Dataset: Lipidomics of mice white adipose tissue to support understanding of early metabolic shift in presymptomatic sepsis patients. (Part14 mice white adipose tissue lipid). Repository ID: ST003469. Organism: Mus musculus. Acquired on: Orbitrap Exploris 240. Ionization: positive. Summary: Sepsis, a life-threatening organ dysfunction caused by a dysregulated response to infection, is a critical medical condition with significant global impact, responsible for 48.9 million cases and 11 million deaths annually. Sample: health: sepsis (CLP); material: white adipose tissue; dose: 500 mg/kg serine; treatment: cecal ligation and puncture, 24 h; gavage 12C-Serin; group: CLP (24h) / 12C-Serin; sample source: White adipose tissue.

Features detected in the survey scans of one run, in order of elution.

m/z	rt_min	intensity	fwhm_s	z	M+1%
1338.378	14.36	3.4e5	3	-	-
835.236	14.36	2.2e5	3	-	-
610.661	14.37	3.1e5	3	1	51
1160.281	14.37	3.0e5	9	-	-
774.357	14.38	4.8e5	3	1	40
537.572	14.38	2.9e5	4	-	-
694.598	14.39	1.7e6	5	1	52
699.554	14.39	8.1e5	5	1	46
772.274	14.39	7.6e5	4	1	77
750.661	14.39	7.1e5	5	1	44
715.527	14.39	4.0e5	5	1	68
670.611	14.40	2.5e6	4	1	48
721.718	14.40	1.4e6	4	1	47
630.619	14.40	1.2e6	3	1	38
736.644	14.40	3.5e5	5	1	52
686.586	14.40	3.3e5	3	1	49
722.628	14.40	3.0e5	5	1	41
923.673	14.40	2.6e5	9	-	-
902.743	14.42	8.6e5	7	1	63
907.702	14.42	4.0e5	5	1	59
707.703	14.42	2.9e5	3	-	-
958.808	14.42	2.2e5	6	1	57
892.245	14.43	1.1e6	4	1	81
762.661	14.43	3.9e5	3	1	50
1232.273	14.43	3.2e5	3	1	104
748.645	14.43	3.1e5	3	-	-
1307.401	14.43	2.5e5	8	1	114
720.614	14.44	2.0e6	4	1	46
622.614	14.44	1.5e6	4	1	46
644.596	14.44	9.5e5	4	1	51
725.570	14.44	8.4e5	4	1	44
776.677	14.44	7.3e5	4	1	57
604.603	14.44	5.3e5	4	1	46
741.543	14.44	5.2e5	5	1	57
695.702	14.44	5.1e5	3	1	45
812.697	14.44	3.9e5	3	-	-
1177.211	14.44	3.1e5	4	1	104
692.619	14.44	2.6e5	3	-	-
966.316	14.44	2.2e5	3	-	-
1206.293	14.45	2.6e6	5	1	107
1263.356	14.45	1.2e6	4	1	110
1262.355	14.45	9.7e5	5	-	-
606.618	14.45	3.0e5	3	-	-
258.098	14.45	2.2e5	80	-	-
906.259	14.46	1.5e6	3	-	-
907.261	14.46	1.4e6	3	1	85
891.705	14.46	7.4e5	15	-	-
1470.457	14.46	3.2e5	3	1	60
639.660	14.46	3.1e5	17	-	-
372.102	14.46	2.6e5	15	-	-
226.158	14.46	2.6e5	5	-	-
1306.401	14.46	2.4e5	6	-	-
327.201	14.46	2.1e5	8	-	-
1369.603	14.47	2.2e6	3	1	96
1390.312	14.47	1.9e6	3	1	107
1368.164	14.47	1.6e6	3	1	128
1368.603	14.47	1.5e6	3	-	-
1370.553	14.47	1.5e6	3	1	87
1370.207	14.47	1.4e6	3	1	76
1389.307	14.47	1.3e6	3	-	-
886.749	14.47	9.0e5	15	1	65
1333.343	14.47	8.8e5	3	1	124
359.028	14.47	7.4e5	3	-	-
1369.102	14.47	7.0e5	3	-	-
1369.666	14.47	6.8e5	3	-	-
299.062	14.47	6.7e5	4	-	-
288.922	14.47	6.7e5	81	-	-
1371.098	14.47	5.9e5	3	-	-
355.070	14.47	5.7e5	4	-	-
285.010	14.47	5.2e5	3	-	-
268.978	14.47	4.8e5	3	-	-
1113.340	14.47	4.7e5	3	-	-
949.688	14.47	4.4e5	6	1	67
1353.360	14.47	3.2e5	3	-	-
470.369	14.47	3.2e5	5	-	-
1422.273	14.47	3.1e5	13	-	-
342.103	14.47	3.0e5	3	-	-
1383.395	14.47	2.8e5	4	1	131
540.447	14.47	2.7e5	8	-	-
533.280	14.47	2.6e5	8	-	-
342.589	14.47	2.6e5	3	-	-
629.196	14.47	2.5e5	5	-	-
924.270	14.47	2.4e5	32	1	78
759.225	14.47	2.3e5	20	-	-
225.043	14.47	2.1e5	4	-	-
700.427	14.47	2.1e5	7	-	-
202.078	14.48	2.8e6	5	-	-
928.759	14.48	2.0e6	6	1	49
1369.209	14.48	1.4e6	3	3	127
1409.409	14.48	1.3e6	5	-	-
1395.397	14.48	1.1e6	3	-	-
1387.288	14.48	9.3e5	11	1	57
1354.355	14.48	7.7e5	3	1	96
933.715	14.48	7.4e5	6	1	62
1373.598	14.48	6.2e5	3	-	-
1371.661	14.48	5.6e5	4	2	170
1476.241	14.48	5.4e5	25	-	-
203.086	14.48	5.1e5	6	-	-
1126.393	14.48	4.7e5	3	1	88
1472.340	14.48	4.5e5	24	-	-
